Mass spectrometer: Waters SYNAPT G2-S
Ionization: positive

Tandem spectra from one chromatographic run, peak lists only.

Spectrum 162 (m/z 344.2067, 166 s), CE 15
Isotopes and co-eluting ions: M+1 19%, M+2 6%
#mass	rel. int.
119.0871	1.00
121.0743	0.40
124.0413	0.44
132.9738	0.43
137.0950	0.51
147.0578	0.44
148.0768	1.00
151.0779	0.50
162.9878	0.40
163.0057	0.94
169.0888	0.44
171.0483	0.39
180.0112	0.39
184.0763	0.84
197.0372	0.44
198.1506	0.40
219.0832	0.53
220.0757	0.42
233.0322	0.54
282.0772	0.48
286.1112	0.50
327.1324	0.55

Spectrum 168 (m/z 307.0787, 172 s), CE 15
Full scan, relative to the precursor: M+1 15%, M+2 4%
#mass	rel. int.
109.9818	0.06
141.9729	0.06
147.0126	0.48
147.9842	1.00
148.0175	0.07
148.0402	0.05
149.0236	0.04
150.0921	0.04
163.0074	0.92
164.0090	0.06
165.0202	0.08
166.0810	0.06
178.0529	0.04
183.1170	0.05
191.0044	0.04
199.1131	0.05
220.0984	0.05
222.0449	0.04
226.9691	0.13
227.9689	0.04
290.1174	0.04
298.9285	0.06

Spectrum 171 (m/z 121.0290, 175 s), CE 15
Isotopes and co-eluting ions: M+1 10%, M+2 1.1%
#mass	rel. int.
121.0790	0.84
121.0996	1.00

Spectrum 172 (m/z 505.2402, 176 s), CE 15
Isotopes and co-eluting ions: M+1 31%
#mass	rel. int.
117.0708	0.16
123.0108	0.09
133.0529	0.11
147.0971	0.09
175.0474	0.09
180.0817	0.07
181.9705	0.07
195.0582	0.07
198.0300	0.08
211.0689	0.08
249.0846	0.08
251.1310	0.07
265.0735	0.09
313.1064	0.18
315.1653	0.07
329.0975	0.17
330.2088	0.09
331.1533	0.18
394.1244	0.09
423.1565	0.07
448.1003	0.08
505.2413	1.00

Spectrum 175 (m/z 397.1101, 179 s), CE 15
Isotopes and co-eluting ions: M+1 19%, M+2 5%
#mass	rel. int.
157.0681	0.12
181.0968	0.11
192.1012	0.11
196.0925	0.10
199.0201	0.10
219.0975	0.12
219.1043	0.09
220.0968	0.11
221.0806	1.00
221.1024	0.11
221.1280	0.17
222.0789	0.10
223.0651	0.21
223.0854	0.11
223.0949	0.20
223.1308	0.14
241.0800	0.09
263.1277	0.17
277.0875	0.10
277.9165	0.10
294.1303	0.18
336.0301	0.09

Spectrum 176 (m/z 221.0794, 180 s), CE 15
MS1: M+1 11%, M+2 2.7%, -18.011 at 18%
#mass	rel. int.
104.0501	0.63
111.0464	0.53
115.0539	0.57
117.0722	0.77
119.0497	0.84
121.0112	0.67
121.0297	1.00
130.0266	0.71
130.0697	0.77
132.9279	0.51
134.0854	0.92
146.0816	0.49
146.0921	0.51
149.0577	0.84
149.1079	0.96
150.0472	0.53
157.0791	0.73
161.1099	0.51
179.0294	0.57
180.0109	0.94
204.0733	0.51
221.0820	0.51

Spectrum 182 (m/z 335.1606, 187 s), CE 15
#mass	rel. int.
119.0745	1.00
125.0218	0.27
136.0772	0.26
156.0995	0.29
162.1284	0.26
163.9947	0.20
172.1118	0.23
178.0795	0.29
190.1127	0.19
190.1234	0.50
192.0629	0.31
201.0905	0.33
216.8808	0.30
254.0949	0.22
255.0551	0.24
267.0944	0.28
282.8780	0.36
297.1821	0.23
301.8402	0.20
316.1618	0.32
318.1779	0.25
322.2570	0.21

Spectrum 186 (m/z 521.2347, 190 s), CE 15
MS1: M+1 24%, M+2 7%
#mass	rel. int.
135.0847	0.08
147.0446	0.10
147.1148	0.07
176.0491	0.07
181.0121	0.10
184.0757	0.12
199.0195	0.34
243.1091	0.11
255.1179	0.08
281.1237	0.07
286.9958	0.08
303.9449	0.08
321.1881	0.08
345.1280	0.19
345.2038	0.21
346.2101	0.09
380.1983	0.07
408.2250	0.07
462.4740	0.09
488.3923	0.09
510.2822	0.16
521.2324	1.00

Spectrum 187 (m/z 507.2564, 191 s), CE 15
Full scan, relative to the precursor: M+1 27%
#mass	rel. int.
115.0111	0.25
164.0673	0.21
189.0212	0.23
192.0698	0.39
195.0697	0.42
220.0076	0.26
236.1105	0.23
242.0202	0.29
267.8227	0.23
271.0966	0.25
276.0604	0.23
315.1699	0.34
328.1055	0.31
331.7386	0.23
332.2163	0.36
333.1325	0.34
333.1412	0.25
334.0664	0.23
367.1368	0.32
447.1902	0.32
458.2480	0.21
507.2577	1.00

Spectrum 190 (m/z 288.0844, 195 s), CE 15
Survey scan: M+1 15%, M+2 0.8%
#mass	rel. int.
130.0692	0.08
134.0341	0.09
152.9842	0.12
159.0911	0.10
171.0934	0.10
173.1107	0.10
185.0708	0.12
185.0759	0.12
186.0790	0.20
188.9604	0.10
191.0766	0.08
213.1049	0.09
214.0730	0.48
215.0769	0.13
215.0823	0.19
215.1221	0.15
228.0881	0.16
229.0983	1.00
230.1010	0.12
233.0151	0.08
243.1139	0.09
273.1227	0.08

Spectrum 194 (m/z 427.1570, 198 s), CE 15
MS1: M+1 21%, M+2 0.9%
#mass	rel. int.
107.9907	0.02
119.0488	0.02
128.9845	0.02
159.1193	0.02
184.0896	0.02
217.1603	0.03
251.1257	1.00
252.1307	0.12
253.0820	0.03
253.1217	0.02
427.1573	0.08

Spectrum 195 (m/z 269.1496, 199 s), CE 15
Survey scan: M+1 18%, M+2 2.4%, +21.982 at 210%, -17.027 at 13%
#mass	rel. int.
108.0571	0.69
115.0532	0.41
116.0402	0.42
120.9560	0.34
130.0502	1.00
130.0680	0.37
131.0473	0.58
132.9050	0.52
135.0825	0.47
144.0547	0.33
149.0953	0.38
157.0742	0.40
165.0679	0.35
180.0855	0.41
189.0538	0.31
195.0834	0.39
197.1092	0.41
199.0893	0.36
208.1132	0.40
215.0608	0.34
227.0852	0.30
228.0645	0.40

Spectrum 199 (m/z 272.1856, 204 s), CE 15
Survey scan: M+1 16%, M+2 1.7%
#mass	rel. int.
105.0716	1.00
129.0743	0.79
130.9096	0.54
141.0747	0.70
142.9418	0.58
146.0656	0.54
147.0838	0.54
156.0120	0.61
165.0561	0.60
165.0714	0.84
176.9645	0.91
182.0642	0.74
186.0513	0.61
187.0070	0.68
188.9880	0.86
192.9892	0.68
194.9802	0.95
198.0903	0.77
208.0103	0.80
208.0190	0.64
210.0951	0.60
222.0935	0.65

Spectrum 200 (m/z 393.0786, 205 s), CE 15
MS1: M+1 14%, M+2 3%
#mass	rel. int.
124.0877	0.81
129.0722	0.45
155.1190	0.45
159.0924	0.66
165.0538	0.52
165.0674	0.48
171.9986	0.92
185.0583	0.58
187.0648	0.79
191.1088	0.74
218.0843	0.65
220.1696	0.50
224.0071	0.58
224.1457	1.00
225.0915	0.45
246.9999	0.50
270.1210	0.58
295.0945	0.52
295.9084	0.48
299.0632	0.55
319.1493	0.45
355.0749	0.45

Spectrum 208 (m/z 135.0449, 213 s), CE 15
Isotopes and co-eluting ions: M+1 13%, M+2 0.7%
#mass	rel. int.
109.0637	1.00

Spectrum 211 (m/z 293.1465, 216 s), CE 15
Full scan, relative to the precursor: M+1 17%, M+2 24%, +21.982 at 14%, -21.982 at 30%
#mass	rel. int.
107.0519	0.34
118.0648	0.41
121.0522	0.35
121.9680	0.36
128.0696	0.50
137.0592	1.00
144.0823	0.46
154.0759	0.50
154.0806	0.46
164.9657	0.32
175.0444	0.32
179.0896	0.32
181.0253	0.38
185.0792	0.33
188.0724	0.36
194.2010	0.42
195.9073	0.38
202.0868	0.42
207.0339	0.43
233.0789	0.42
236.0952	0.35
247.1151	0.46

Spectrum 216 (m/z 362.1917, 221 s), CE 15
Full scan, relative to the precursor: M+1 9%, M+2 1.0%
#mass	rel. int.
114.0535	0.98
137.9664	0.57
144.0762	0.54
145.1201	1.00
146.0733	0.85
152.0605	0.63
161.9997	0.69
165.0211	0.54
169.0988	0.57
171.9971	0.69
180.0094	0.74
199.0112	0.61
202.0905	0.67
203.0718	0.93
210.0228	0.83
212.9841	0.76
228.0307	0.61
244.1016	0.72
246.1169	0.74
274.0465	0.72
282.1164	0.65
282.1432	0.65

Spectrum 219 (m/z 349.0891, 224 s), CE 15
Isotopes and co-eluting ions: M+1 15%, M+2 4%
#mass	rel. int.
111.9814	0.30
126.0212	0.28
137.1694	0.22
145.0925	0.42
155.9996	0.27
162.0933	0.23
173.0578	0.34
175.0699	0.25
177.0356	0.25
179.0487	0.29
181.0116	0.33
186.1220	0.26
188.9016	0.23
199.0121	0.25
199.0226	1.00
204.1055	0.37
226.9667	0.26
229.8734	0.23
231.0764	0.26
248.0545	0.27
267.8656	0.25
316.1536	0.22

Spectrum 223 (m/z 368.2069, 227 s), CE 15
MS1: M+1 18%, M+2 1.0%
#mass	rel. int.
105.0719	0.23
117.0705	0.26
129.0722	0.58
131.0872	0.31
135.0434	0.25
143.0877	0.22
147.0477	0.30
149.0976	0.22
159.0155	0.21
159.0451	0.24
161.1010	0.34
165.0525	0.22
175.1116	0.36
175.1211	0.23
193.0857	0.26
193.1200	1.00
194.1279	0.29
201.1172	0.22
225.0584	0.22
235.1320	0.21
261.0804	0.32
368.2066	0.22

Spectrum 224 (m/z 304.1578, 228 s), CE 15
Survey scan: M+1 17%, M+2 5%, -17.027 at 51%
#mass	rel. int.
143.0857	0.42
147.9816	0.39
148.8549	0.47
151.0042	0.53
158.0618	0.52
160.0765	0.67
161.0988	0.59
168.1050	0.47
173.0894	1.00
173.1304	0.59
179.0725	0.47
180.1032	0.77
184.0759	0.41
191.0604	0.52
199.0183	0.42
201.0925	0.64
209.8770	0.89
219.0798	0.61
227.1200	0.52
235.0833	0.77
251.2338	0.44
279.1030	0.82

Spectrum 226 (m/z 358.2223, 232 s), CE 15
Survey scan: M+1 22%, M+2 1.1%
#mass	rel. int.
113.0231	0.39
119.0487	0.53
119.9697	0.40
126.0951	0.59
143.0865	0.43
144.1005	0.63
145.0319	1.00
146.9941	0.39
174.9711	0.53
189.0229	0.43
192.0105	0.41
196.0176	0.39
197.0836	0.49
206.0900	0.71
211.0639	0.44
261.1576	0.42
277.0747	0.58
282.1542	0.41
297.1893	0.43
302.7864	0.59
317.0638	0.41
358.2214	0.64

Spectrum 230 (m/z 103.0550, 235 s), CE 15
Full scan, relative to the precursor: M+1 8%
#mass	rel. int.
102.0460	0.12
103.0498	0.15
103.0543	1.00

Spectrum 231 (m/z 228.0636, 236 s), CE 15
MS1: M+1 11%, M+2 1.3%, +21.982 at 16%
#mass	rel. int.
115.0556	0.49
116.0644	0.26
124.1435	1.00
128.0667	0.41
130.0666	0.25
142.0870	0.23
148.9082	0.26
150.0572	0.27
150.9147	0.41
153.0685	0.23
157.9811	0.58
159.9969	0.46
161.0626	0.31
169.1244	0.23
171.1481	0.45
173.0582	0.33
184.9910	0.29
187.0129	0.80
187.9894	0.21
189.0956	0.21
199.0768	0.20
203.0060	0.20

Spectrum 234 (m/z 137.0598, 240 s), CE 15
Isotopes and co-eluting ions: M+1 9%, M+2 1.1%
#mass	rel. int.
111.0018	1.00

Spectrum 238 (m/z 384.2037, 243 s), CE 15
#mass	rel. int.
110.9755	0.05
129.0725	0.05
144.1025	0.05
164.0189	0.03
186.0140	0.03
188.9887	0.04
206.0613	0.04
209.0941	0.05
209.1133	0.12
218.8745	0.04
235.0831	0.06
244.1094	0.03
246.0589	0.04
269.7900	0.06
273.0777	0.05
278.2199	0.04
309.1022	0.03
314.1041	0.12
317.8551	0.04
345.1650	0.04
372.2239	0.03
384.2025	1.00

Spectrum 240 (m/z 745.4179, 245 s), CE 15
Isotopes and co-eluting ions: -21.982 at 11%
#mass	rel. int.
215.1759	0.03
223.1372	0.06
309.1824	0.04
330.9839	0.06
354.0132	0.05
368.0008	0.04
458.8240	0.05
493.7757	0.04
515.5433	0.04
535.9567	0.04
542.0670	0.04
545.0947	0.05
551.1934	0.06
565.4414	0.03
600.2902	0.08
602.8615	0.08
615.0960	0.03
619.2142	0.03
657.3588	0.03
691.5076	0.04
699.6938	0.08
745.4178	1.00

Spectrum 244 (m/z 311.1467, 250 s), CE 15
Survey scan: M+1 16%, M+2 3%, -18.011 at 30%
#mass	rel. int.
111.9607	0.15
113.9411	1.00
114.9495	0.76
115.0589	0.21
117.0713	0.17
126.9488	0.85
131.9516	0.19
139.9557	0.14
143.9493	0.32
143.9545	0.21
144.9574	0.13
154.9679	0.24
161.9671	0.12
167.0876	0.24
167.9753	0.18
169.9724	0.18
173.9639	0.18
179.0838	0.16
183.9437	0.34
197.1331	0.33
227.0623	0.16
311.1449	0.84

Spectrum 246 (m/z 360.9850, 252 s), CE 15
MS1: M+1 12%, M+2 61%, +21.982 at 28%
#mass	rel. int.
109.9791	0.64
120.0858	0.51
121.9932	0.70
122.0259	0.45
129.0666	0.76
132.9012	0.46
153.0951	1.00
159.1169	0.87
170.0702	0.65
177.1268	0.62
179.0746	0.48
186.9088	0.54
191.9470	0.59
218.1063	0.51
241.1555	0.49
247.1333	0.49
252.2901	0.51
268.1830	0.52
309.1835	0.61
337.0933	0.61
345.2455	0.51
359.2746	0.49

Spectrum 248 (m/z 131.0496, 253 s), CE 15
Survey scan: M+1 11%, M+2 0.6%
#mass	rel. int.
104.0594	0.69
115.0534	1.00
118.0436	0.65
118.0654	1.00

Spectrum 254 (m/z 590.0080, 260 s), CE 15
#mass	rel. int.
114.0942	0.97
115.0867	0.44
133.0628	0.59
149.9910	0.68
160.1161	0.55
187.1105	0.71
245.9203	0.58
295.7380	0.62
345.7648	0.44
387.6875	0.58
442.7464	0.57
446.1001	0.49
456.0021	0.43
465.1300	0.59
478.3235	0.47
486.3032	0.45
508.2848	0.81
508.4654	0.46
538.5395	0.46
543.3230	1.00
578.1652	0.49
579.3079	0.41

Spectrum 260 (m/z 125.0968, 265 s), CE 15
#mass	rel. int.
102.0466	1.00

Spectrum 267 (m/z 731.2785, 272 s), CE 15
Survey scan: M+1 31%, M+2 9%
#mass	rel. int.
123.0109	0.17
185.0236	0.12
191.0744	0.20
191.1164	0.23
209.0878	0.25
226.0860	0.17
255.0906	0.17
267.0939	0.17
281.1043	0.24
283.1209	0.14
297.0995	0.14
325.0961	0.36
385.1109	0.30
385.1170	0.78
403.1233	0.23
471.1086	0.15
475.4201	0.22
555.2411	0.29
555.2535	0.24
561.1552	0.13
714.2684	0.15
731.2833	1.00

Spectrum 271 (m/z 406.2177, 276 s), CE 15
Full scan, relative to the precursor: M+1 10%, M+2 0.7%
#mass	rel. int.
105.0725	0.05
168.0688	0.07
196.9567	0.05
227.0974	0.05
233.0796	1.00
233.1139	0.09
233.1525	0.38
234.0810	0.19
235.0751	0.06
236.9846	0.07
239.9693	0.05
247.1339	0.07
252.0967	0.07
262.0447	0.05
273.0642	0.06
299.0906	0.06
324.9224	0.05
337.8133	0.05
342.1283	0.06
345.2982	0.05
376.8575	0.08
406.2183	0.20

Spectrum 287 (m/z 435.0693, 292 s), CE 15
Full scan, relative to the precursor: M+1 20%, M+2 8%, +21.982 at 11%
#mass	rel. int.
119.0880	0.52
129.0731	0.39
149.0065	0.50
171.1130	0.34
176.1014	0.31
191.0736	0.33
227.1152	0.35
231.8639	0.47
258.1114	0.35
261.1027	0.63
262.0978	0.34
266.9454	0.33
273.0966	0.76
280.9855	0.43
309.0702	0.46
317.1031	0.34
329.1129	0.38
333.1278	0.46
339.0795	0.33
353.0991	1.00
355.1158	0.77
410.9851	0.32

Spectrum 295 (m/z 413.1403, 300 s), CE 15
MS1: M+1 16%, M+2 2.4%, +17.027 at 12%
#mass	rel. int.
105.0720	0.13
131.0829	0.21
166.0866	0.16
183.1186	0.17
184.1201	0.13
201.0106	0.20
211.0043	0.16
222.9380	0.13
234.9960	0.15
237.1112	1.00
238.1207	0.18
251.8325	0.14
261.0835	0.14
275.1210	0.17
286.0694	0.13
309.8001	0.15
311.1916	0.24
311.8330	0.17
311.8383	0.34
332.0817	0.14
371.2218	0.19
413.1400	0.34

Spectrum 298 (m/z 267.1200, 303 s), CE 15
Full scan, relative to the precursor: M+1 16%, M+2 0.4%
#mass	rel. int.
105.0725	0.22
118.0797	0.15
119.0272	0.17
119.0899	0.16
121.0680	0.39
123.0441	0.21
130.0660	0.26
132.9038	0.16
145.1044	0.19
156.8883	0.33
159.1021	0.17
177.0498	0.24
179.0991	0.17
182.0235	0.16
183.0294	0.25
184.8868	0.16
185.9333	0.19
187.0231	0.15
206.1057	0.20
213.0596	0.17
241.8484	0.15
267.1178	1.00

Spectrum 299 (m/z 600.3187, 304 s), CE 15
#mass	rel. int.
102.0550	0.54
155.0809	0.62
186.1332	0.56
217.0806	0.56
219.0195	0.51
283.0863	0.61
284.1261	0.59
285.1234	1.00
345.2195	0.72
355.1708	0.62
378.1929	0.51
383.7597	0.52
385.0922	0.62
427.9670	0.61
435.7120	0.52
447.7137	0.98
469.2154	0.59
483.6851	0.54
530.3362	0.72
530.3539	0.81
549.2839	0.77
594.6550	0.89

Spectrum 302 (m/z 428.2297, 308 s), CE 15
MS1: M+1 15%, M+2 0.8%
#mass	rel. int.
119.0869	0.05
145.0663	0.04
153.0204	0.05
176.1798	0.04
180.1015	0.07
190.0822	0.07
212.0191	0.04
241.1977	0.04
246.0266	0.07
251.1227	0.19
251.1646	0.05
271.8449	0.05
304.0835	0.14
305.0883	0.07
309.3580	0.07
314.8916	0.04
340.7588	0.05
342.1886	0.05
352.7068	0.33
396.3398	0.05
424.0303	0.04
428.2315	1.00

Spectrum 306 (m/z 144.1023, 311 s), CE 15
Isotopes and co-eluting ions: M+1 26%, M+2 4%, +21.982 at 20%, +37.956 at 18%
#mass	rel. int.
101.0209	1.00
103.0586	0.72
116.0581	0.59
118.0630	0.46
144.1040	0.72

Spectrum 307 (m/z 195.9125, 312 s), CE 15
#mass	rel. int.
112.1138	0.27
112.9383	0.40
113.9419	0.35
117.9373	1.00
120.9541	0.45
123.0773	0.25
128.0603	0.64
134.0940	0.53
138.0665	0.40
147.8447	0.29
149.1111	0.56
150.0541	0.45
166.0292	0.45
177.0540	0.25

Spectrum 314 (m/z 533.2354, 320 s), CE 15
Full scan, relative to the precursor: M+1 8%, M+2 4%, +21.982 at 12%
#mass	rel. int.
199.0255	0.07
235.1285	0.08
270.3345	0.05
275.2995	0.05
336.8283	0.08
339.7759	0.07
357.2016	1.00
357.2096	0.28
358.2084	0.32
359.2144	0.08
361.1671	0.05
364.1382	0.05
364.1634	0.06
399.3506	0.08
435.7501	0.08
442.3500	0.05
453.7584	0.06
500.1698	0.06
514.1532	0.07
523.9337	0.06
527.1953	0.07
533.2323	0.56

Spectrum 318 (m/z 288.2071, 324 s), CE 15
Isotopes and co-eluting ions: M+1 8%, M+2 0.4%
#mass	rel. int.
103.0527	0.37
113.9389	0.28
121.9919	0.28
129.0783	0.59
132.9044	0.30
140.9111	0.55
144.0976	0.86
144.1042	0.39
145.1054	0.85
147.0465	0.31
148.1012	0.27
159.1165	0.44
161.1292	0.30
184.9401	0.31
185.0881	0.30
192.9086	0.37
200.0956	0.59
207.0663	0.37
228.1319	0.65
229.1304	0.29
229.1374	0.30
288.2092	1.00

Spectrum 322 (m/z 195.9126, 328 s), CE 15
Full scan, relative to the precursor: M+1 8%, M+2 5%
#mass	rel. int.
110.0742	1.00
114.9273	0.59
115.0570	0.63
127.0417	0.66
129.0705	0.39
137.0488	0.58
154.0748	0.46
156.0422	0.56
175.1225	0.73

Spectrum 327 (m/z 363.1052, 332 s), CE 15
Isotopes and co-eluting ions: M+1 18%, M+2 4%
#mass	rel. int.
100.9703	0.44
129.0681	0.46
142.0676	0.55
146.0470	0.38
146.0601	0.37
148.9922	0.40
173.9963	0.37
179.0047	0.37
193.0362	1.00
199.0058	0.38
200.0184	0.52
200.9650	0.55
205.0390	0.58
209.9397	0.51
212.9654	0.74
223.1704	0.42
232.9953	0.48
275.0561	0.94
279.1812	0.42
281.2038	0.65
335.2306	0.42
363.1048	0.86

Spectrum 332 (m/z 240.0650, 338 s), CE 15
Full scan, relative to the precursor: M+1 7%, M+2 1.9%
#mass	rel. int.
117.0696	0.46
124.0869	0.83
127.0565	0.60
128.0621	0.71
133.1024	0.69
143.0638	0.90
147.0817	0.48
149.9073	0.58
150.9161	0.58
159.1214	1.00
168.0630	0.37
170.0607	0.42
172.9928	0.40
174.0568	0.46
178.1613	0.40
183.0585	0.38
194.0420	0.42
195.0699	0.48
200.0040	0.44
201.0865	0.65
203.1494	0.46
225.0872	0.60

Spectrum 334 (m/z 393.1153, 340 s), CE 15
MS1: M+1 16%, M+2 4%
#mass	rel. int.
114.9907	0.41
133.9797	0.29
134.8555	0.26
168.0930	0.32
169.0220	0.25
178.0720	0.32
182.9188	0.29
190.1237	0.32
201.8945	0.45
217.0849	0.75
219.0343	0.56
230.2779	0.27
241.0469	0.30
282.1176	0.32
282.7039	0.29
287.8274	0.30
292.8225	0.30
300.1854	0.58
313.0991	0.26
313.1829	0.30
376.2531	0.38
393.1165	1.00

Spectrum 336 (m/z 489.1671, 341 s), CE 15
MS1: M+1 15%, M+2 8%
#mass	rel. int.
143.0858	0.37
182.0019	0.37
184.9866	0.50
189.0387	0.41
196.9848	0.59
217.1190	0.38
222.9088	0.42
228.9997	0.53
251.1308	0.50
251.1355	0.36
252.1306	0.36
294.1168	0.36
295.1171	0.41
295.1296	0.67
298.2030	0.67
314.1657	1.00
315.1288	0.50
335.1197	0.65
355.9609	0.37
358.3150	0.54
391.1429	0.48
453.7973	0.38

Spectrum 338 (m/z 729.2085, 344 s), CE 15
#mass	rel. int.
101.1077	0.38
105.8504	0.45
124.8766	0.39
127.0505	0.39
226.1561	0.53
352.8540	0.45
383.8834	0.44
386.1145	0.45
409.2850	0.60
455.9764	0.53
481.9384	0.61
491.1912	0.52
501.7714	0.38
542.2949	0.57
545.2037	0.47
562.0159	0.47
586.9923	1.00
661.6067	0.48
668.8105	0.40
678.1564	0.62
678.5639	0.52
706.4768	0.74

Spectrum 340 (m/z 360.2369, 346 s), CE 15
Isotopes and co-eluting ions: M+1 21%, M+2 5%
#mass	rel. int.
107.0880	0.66
109.1018	0.48
147.0820	0.87
159.1174	0.61
161.0052	0.82
166.9935	0.45
168.0883	0.51
170.0965	0.61
170.1089	0.42
171.1190	0.70
177.0974	0.45
207.1181	0.40
220.0791	0.46
223.1695	0.79
225.1624	1.00
253.1074	0.48
258.1177	0.43
269.1871	0.42
271.0635	0.70
279.1772	0.42
302.7816	0.51
332.2679	0.49

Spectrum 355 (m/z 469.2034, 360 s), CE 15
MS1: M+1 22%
#mass	rel. int.
292.1579	0.02
293.1717	1.00
294.1753	0.20
295.1816	0.02
296.1284	0.07

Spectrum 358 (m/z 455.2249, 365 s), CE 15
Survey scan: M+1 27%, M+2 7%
#mass	rel. int.
151.0766	0.04
152.1096	0.02
172.9628	0.08
217.0336	0.02
279.1521	0.06
279.1604	0.03
279.1933	1.00
280.1973	0.17
346.8460	0.05
455.2213	0.11

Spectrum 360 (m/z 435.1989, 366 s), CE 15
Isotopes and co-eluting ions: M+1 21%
#mass	rel. int.
115.0542	0.17
141.0797	0.19
177.0536	0.24
193.0393	0.15
197.0949	0.17
239.0761	0.17
243.0625	0.17
243.1129	0.27
244.1238	0.25
257.1147	0.19
259.1235	0.19
259.1326	0.45
259.1434	1.00
260.1331	0.17
261.1427	0.18
261.1527	0.45
273.9911	0.16
289.0752	0.21
298.0854	0.31
311.1397	0.15
343.8593	0.22
359.1143	0.43

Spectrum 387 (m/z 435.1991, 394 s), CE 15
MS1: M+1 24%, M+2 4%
#mass	rel. int.
119.0887	0.10
147.0843	0.11
149.1315	0.12
158.1085	0.17
167.0866	0.12
169.1027	0.12
193.1084	0.14
203.0841	0.14
205.7748	0.70
250.1107	0.10
259.1633	0.17
259.1692	0.18
260.1678	0.10
261.1454	0.48
263.1623	1.00
263.1707	0.20
298.9842	0.78
302.1148	0.13
318.1133	0.13
377.2372	0.15
398.0676	0.13
435.2014	0.14

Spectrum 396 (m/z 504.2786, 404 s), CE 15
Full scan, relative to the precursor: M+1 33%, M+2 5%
#mass	rel. int.
146.9996	0.03
199.1385	0.03
255.1269	0.03
274.1284	0.03
281.1387	0.04
326.9584	0.03
327.1424	0.11
328.1461	0.06
328.1877	0.03
328.2497	0.05
329.1325	0.06
329.1719	1.00
329.2034	0.02
330.1740	0.15
330.1829	0.03
330.2118	0.04
331.1819	0.04
358.0505	0.03
373.0949	0.03
445.1879	0.02
486.2701	0.03
504.2770	0.33

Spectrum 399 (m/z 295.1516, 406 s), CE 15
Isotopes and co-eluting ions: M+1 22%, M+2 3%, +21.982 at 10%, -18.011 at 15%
#mass	rel. int.
107.0832	0.44
117.0715	0.50
129.0725	0.54
130.0498	1.00
131.0856	0.59
132.0748	0.36
132.9067	0.39
133.1019	0.80
139.9680	0.36
143.0851	0.63
146.0718	0.46
153.0690	0.56
154.0762	0.48
159.1140	0.45
161.1373	0.37
170.1037	0.37
180.0767	0.37
183.1153	0.49
201.1633	0.74
222.1370	0.56
282.1665	0.45
295.1493	0.37

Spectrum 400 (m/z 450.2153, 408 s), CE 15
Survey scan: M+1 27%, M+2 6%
#mass	rel. int.
121.0609	0.02
133.1010	0.02
140.9849	0.02
145.0996	0.03
147.0434	0.07
149.0251	0.03
161.0980	0.03
175.1148	0.05
181.1074	0.02
188.1469	0.02
211.1514	0.03
259.1666	0.03
262.0732	0.03
275.1625	1.00
276.1584	0.03
276.1666	0.02
277.1359	0.03
277.1797	0.24
278.1728	0.02
309.1323	0.03
419.0568	0.03
422.1677	0.04

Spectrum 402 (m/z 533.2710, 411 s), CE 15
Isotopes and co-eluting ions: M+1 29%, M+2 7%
#mass	rel. int.
100.0764	0.11
195.1364	0.12
201.1647	0.09
213.0820	0.08
341.1671	0.14
341.1768	0.35
341.2086	0.64
342.2125	0.08
357.1970	0.17
357.2390	0.98
359.1510	0.08
359.1805	0.73
359.1934	0.09
359.2227	0.47
360.1830	0.09
361.1996	0.11
361.2411	0.17
447.2447	0.09
514.2908	0.10
517.2014	0.09
520.5433	0.11
533.2713	1.00

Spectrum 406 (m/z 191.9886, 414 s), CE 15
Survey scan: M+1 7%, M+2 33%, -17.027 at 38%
#mass	rel. int.
105.0691	0.25
107.0513	0.13
110.9986	0.37
111.0049	0.17
112.9969	0.36
115.0524	0.32
119.0864	0.14
128.0621	0.12
131.0848	0.19
135.0418	0.13
135.1214	0.27
138.0631	0.17
139.0789	0.11
146.0626	0.15
148.0749	0.32
149.1298	0.17
152.0584	0.14
164.0624	0.11
165.0716	1.00
178.0827	0.15
179.0848	0.31
189.0909	0.16

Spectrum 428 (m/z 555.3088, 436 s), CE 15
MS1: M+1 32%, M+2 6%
#mass	rel. int.
142.9419	0.30
161.1355	0.45
162.1124	0.66
171.1226	0.53
189.1656	0.53
233.0334	0.30
259.8879	0.45
267.0665	0.41
271.3062	0.42
274.1105	0.32
291.1612	0.35
307.1932	0.31
360.2915	0.36
378.2303	0.35
379.2460	1.00
380.2829	0.31
381.1621	0.45
381.2711	0.32
424.1912	0.34
440.2124	0.31
461.6625	0.39
555.3070	0.39

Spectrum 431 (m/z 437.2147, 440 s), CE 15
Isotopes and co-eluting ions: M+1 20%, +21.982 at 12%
#mass	rel. int.
119.0845	0.61
129.0730	0.51
145.1005	0.37
157.1026	0.68
165.1290	0.49
173.0936	0.45
197.1175	0.39
212.1467	0.38
215.1801	0.42
227.0193	0.45
233.1491	0.43
243.1654	0.61
247.1813	0.54
253.1557	0.45
260.1069	0.43
268.1764	0.42
329.2429	0.39
355.7482	0.41
361.1757	0.42
378.8204	0.72
399.3190	0.38
405.9520	1.00

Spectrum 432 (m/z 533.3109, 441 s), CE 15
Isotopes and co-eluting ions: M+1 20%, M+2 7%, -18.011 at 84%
#mass	rel. int.
118.9720	0.19
130.0484	0.19
185.8919	0.21
204.1763	0.18
228.1240	0.21
276.0775	0.17
279.9853	0.18
290.0244	0.16
299.2312	0.17
321.2624	0.23
357.1277	0.16
357.2037	0.23
358.2036	0.15
358.2989	0.40
359.1889	0.17
359.2136	1.00
359.2274	0.56
360.2263	0.49
361.2340	0.19
395.2865	0.24
412.6796	0.16
516.3730	0.16

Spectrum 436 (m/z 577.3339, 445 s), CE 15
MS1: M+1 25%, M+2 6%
#mass	rel. int.
161.1338	0.42
171.1142	1.00
249.0666	0.61
281.0871	0.53
281.1494	0.47
304.8986	0.74
305.2479	0.63
323.2661	0.44
337.3619	0.44
344.2086	0.66
385.0801	0.66
389.2526	0.79
399.2188	0.53
415.1317	0.44
427.1431	0.71
429.1343	0.48
485.1706	0.69
511.2209	0.45
519.8117	0.56
532.2098	0.61
549.4520	0.44
577.3321	0.73

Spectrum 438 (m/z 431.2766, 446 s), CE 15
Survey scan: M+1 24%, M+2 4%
#mass	rel. int.
105.0712	0.06
116.0645	0.07
122.1049	0.08
134.1040	0.09
143.0762	0.08
145.1011	0.14
146.0600	0.07
160.1200	0.11
161.1350	0.10
181.0135	0.06
219.1755	0.08
240.1027	0.10
253.1601	0.07
259.1560	0.07
259.1640	0.09
260.1485	0.06
263.0062	0.07
298.7728	0.10
334.1663	0.09
334.9021	0.07
394.1911	0.06
431.2763	1.00
